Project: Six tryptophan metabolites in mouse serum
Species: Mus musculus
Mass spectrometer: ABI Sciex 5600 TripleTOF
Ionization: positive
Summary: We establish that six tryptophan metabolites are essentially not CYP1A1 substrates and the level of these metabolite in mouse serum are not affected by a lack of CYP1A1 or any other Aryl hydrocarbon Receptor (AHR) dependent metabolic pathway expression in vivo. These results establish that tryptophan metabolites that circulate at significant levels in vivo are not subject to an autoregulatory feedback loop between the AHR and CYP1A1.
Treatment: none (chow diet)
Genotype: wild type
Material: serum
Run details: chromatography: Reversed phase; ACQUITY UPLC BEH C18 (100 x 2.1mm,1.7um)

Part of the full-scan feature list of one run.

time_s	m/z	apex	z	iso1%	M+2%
36	148.0379	3.1e1	-	-	-
39	194.1171	2.9e2	-	-	-
39	122.9633	1.9e2	-	-	-
39	55.0099	1.4e2	-	-	-
39	336.1295	6.6e1	-	-	-
39	260.8859	4.4e1	-	-	-
39	178.4920	4.3e1	-	-	-
42	234.0969	1.1e2	-	-	-
42	68.9934	1.1e2	-	-	-
42	256.0776	7.4e1	-	-	-
42	82.9963	6.9e1	-	-	-
42	178.1229	5.8e1	-	-	-
42	285.8816	5.4e1	-	-	-
42	125.9647	4.3e1	-	-	-
47	294.8617	1.5e2	-	-	-
47	140.9927	8.6e1	-	-	-
47	138.9709	6.2e1	-	-	-
49	416.3721	6.0e1	-	-	-
52	146.1644	2.1e3	-	-	-
52	84.9590	3.0e2	-	-	-
65	156.0759	8.0e2	-	-	-
67	127.0372	2.8e3	-	-	-
67	481.0238	2.2e3	-	-	-
67	145.0483	2.1e3	-	-	-
67	207.1967	1.9e3	-	-	-
67	414.0441	1.9e3	-	-	-
67	126.0212	1.4e3	-	-	-
67	109.0265	9.1e2	-	-	-
70	451.0294	1.1e3	-	-	-
70	294.0006	1.0e3	-	-	-
70	538.9758	7.7e2	-	-	-
75	175.1064	2.6e3	-	-	-
75	187.0565	1.4e3	-	-	-
75	98.9831	4.7e2	-	-	-
78	375.0505	2.5e3	-	-	-
78	767.1872	4.9e2	-	-	-
83	397.1296	2.7e3	-	-	-
83	53.0131	6.4e2	-	-	-
86	245.0760	1.1e3	-	-	-
86	101.0026	9.5e2	-	-	-
86	231.0972	5.2e2	-	-	-
88	159.0271	2.0e3	-	-	-
88	330.0705	1.5e3	-	-	-
88	366.1126	5.4e2	-	-	-
88	415.0479	3.3e2	-	-	-
91	233.9810	2.1e3	-	-	-
91	382.0183	1.9e3	-	-	-
91	324.0111	1.3e3	-	-	-
91	236.9968	1.0e3	-	-	-
91	205.9861	8.2e2	-	-	-
91	395.0781	8.0e2	-	-	-
91	234.9873	6.4e2	-	-	-
91	270.9651	6.1e2	-	-	-
91	184.0576	4.1e2	-	-	-
91	177.9904	3.6e2	-	-	-
91	131.9298	3.3e2	-	-	-
91	374.1035	3.2e2	-	-	-
93	437.9715	1.8e3	1	39	-
93	258.1147	8.1e2	-	-	-
93	325.0180	5.4e2	-	-	-
93	139.0017	5.3e2	-	-	-
93	135.0019	4.1e2	-	-	-
93	481.0646	3.8e2	-	-	-
93	404.1773	2.9e2	-	-	-
96	578.1153	4.6e2	-	-	-
99	556.1385	1.5e3	-	-	-
99	226.0429	3.8e2	-	-	-
101	495.1380	6.4e2	-	-	-
104	353.0155	2.3e3	-	-	-
104	202.1797	2.0e3	1	19	-
104	319.9818	1.2e3	-	-	-
104	306.0800	1.1e3	-	-	-
104	73.0281	6.1e2	-	-	-
104	471.0436	5.3e2	-	-	-
104	343.0607	4.7e2	-	-	-
104	202.1178	3.8e2	-	-	-
104	152.0310	3.0e2	-	-	-
106	455.0866	2.9e3	-	-	-
106	123.0435	2.5e3	1	9	-
106	113.0338	1.3e3	-	-	-
106	371.1005	9.9e2	-	-	-
106	322.0529	6.0e2	-	-	-
106	777.0683	3.6e2	-	-	-
106	479.0578	3.1e2	-	-	-
106	443.0117	3.0e2	-	-	-
106	688.0473	2.7e2	-	-	-
106	306.1523	2.6e2	-	-	-
106	407.0089	2.6e2	-	-	-
106	84.0441	2.2e2	-	-	-
106	160.1079	2.0e2	-	-	-
109	416.0129	1.1e3	-	-	-
109	272.9677	8.3e2	-	-	-
109	419.0158	7.3e2	-	-	-
109	469.1030	5.6e2	-	-	-
109	421.0811	3.5e2	-	-	-
109	121.0643	3.4e2	-	-	-
109	273.9761	3.2e2	-	-	-
109	334.9716	2.9e2	-	-	-
109	172.9528	2.3e2	-	-	-
111	334.0423	2.6e3	2	33	-
111	702.0443	1.4e3	1	57	51
111	417.0209	1.1e3	-	-	-
111	353.1326	9.1e2	-	-	-
111	262.0905	8.9e2	-	-	-
111	755.0880	8.4e2	-	-	-
111	679.1025	7.9e2	-	-	-
111	387.9362	6.9e2	-	-	-
111	205.0614	5.5e2	-	-	-
111	259.0292	5.3e2	-	-	-
111	351.0220	4.1e2	-	-	-
111	55.0173	3.6e2	-	-	-
111	148.0472	3.1e2	-	-	-
111	325.9494	2.8e2	-	-	-
111	373.9887	2.5e2	-	-	-
111	130.9660	2.4e2	-	-	-
114	538.1249	2.1e3	1	33	-
114	344.1324	1.8e3	-	-	-
114	409.0839	1.5e3	-	-	-
114	705.0403	1.0e3	-	-	-
114	620.3394	9.4e2	-	-	-
114	359.8326	9.0e2	-	-	-
114	312.1709	7.9e2	-	-	-
114	355.0180	7.8e2	-	-	-
114	344.0863	7.8e2	-	-	-
114	292.1049	7.3e2	-	-	-
114	381.0877	7.1e2	-	-	-
114	411.0055	6.7e2	-	-	-
114	337.0426	6.7e2	-	-	-
114	354.0198	6.5e2	-	-	-
114	113.9623	4.7e2	-	-	-
114	652.1134	4.4e2	-	-	-
114	665.0854	4.2e2	-	-	-
114	336.0400	3.1e2	-	-	-
114	435.0135	2.7e2	-	-	-
114	158.9614	2.4e2	-	-	-
117	141.0151	2.4e3	1	8	-
117	275.5667	2.1e3	2	33	-
117	306.1124	1.2e3	-	-	-
117	326.0566	1.1e3	2	37	-
117	377.0543	1.1e3	-	-	-
117	686.8292	1.0e3	-	-	-
117	213.9795	1.0e3	-	-	-
117	335.0416	9.9e2	-	-	-
117	269.5666	9.8e2	-	-	-
117	361.0015	8.2e2	-	-	-
117	312.6789	8.1e2	-	-	-
117	407.0653	7.9e2	-	-	-
117	724.0274	7.8e2	-	-	-
117	307.9793	7.0e2	-	-	-
117	294.9752	6.7e2	-	-	-
117	261.1429	6.5e2	-	-	-
117	467.0868	6.3e2	-	-	-
117	288.9824	6.3e2	-	-	-
117	360.9159	5.1e2	-	-	-
117	639.6133	5.1e2	-	-	-
117	666.5685	4.1e2	-	-	-
117	333.9966	3.3e2	-	-	-
117	381.0089	3.1e2	-	-	-
117	312.0466	3.0e2	-	-	-
117	387.9835	2.7e2	-	-	-
119	428.0792	2.4e3	-	-	-
119	289.9714	2.3e3	-	-	-
119	298.5692	2.2e3	2	49	-
119	711.1251	2.1e3	-	-	-
119	275.0070	1.5e3	-	-	-
119	352.0081	1.2e3	-	-	-
119	393.0333	9.8e2	-	-	-
119	765.0442	8.4e2	-	-	-
119	379.9669	6.7e2	-	-	-
119	406.0024	6.3e2	-	-	-
119	351.5251	5.8e2	-	-	-
119	357.0723	5.6e2	-	-	-
119	726.0237	5.0e2	-	-	-
119	242.5611	4.3e2	-	-	-
119	333.0467	4.3e2	-	-	-
119	162.0754	4.1e2	-	-	-
119	673.0822	3.6e2	-	-	-
119	298.0793	3.2e2	-	-	-
119	218.9567	3.0e2	-	-	-
119	315.0758	2.2e2	-	-	-
122	764.0382	9.5e2	-	-	-
122	189.9554	8.1e2	-	-	-
122	755.0799	7.3e2	-	-	-
122	470.0332	5.5e2	-	-	-
122	424.0745	4.8e2	-	-	-
122	217.9509	4.5e2	-	-	-
122	366.1171	3.9e2	-	-	-
124	311.5433	9.4e2	-	-	-
124	713.1197	4.6e2	-	-	-
124	373.0991	4.5e2	-	-	-
127	348.0700	7.2e2	-	-	-
127	326.0866	7.2e2	-	-	-
127	689.0509	5.4e2	-	-	-
127	360.3720	4.6e2	-	-	-
127	330.0736	3.8e2	-	-	-
127	213.1228	3.5e2	-	-	-
127	97.9682	1.8e2	-	-	-
130	471.1317	6.7e2	-	-	-
130	204.9783	5.5e2	-	-	-
130	410.0828	4.1e2	-	-	-
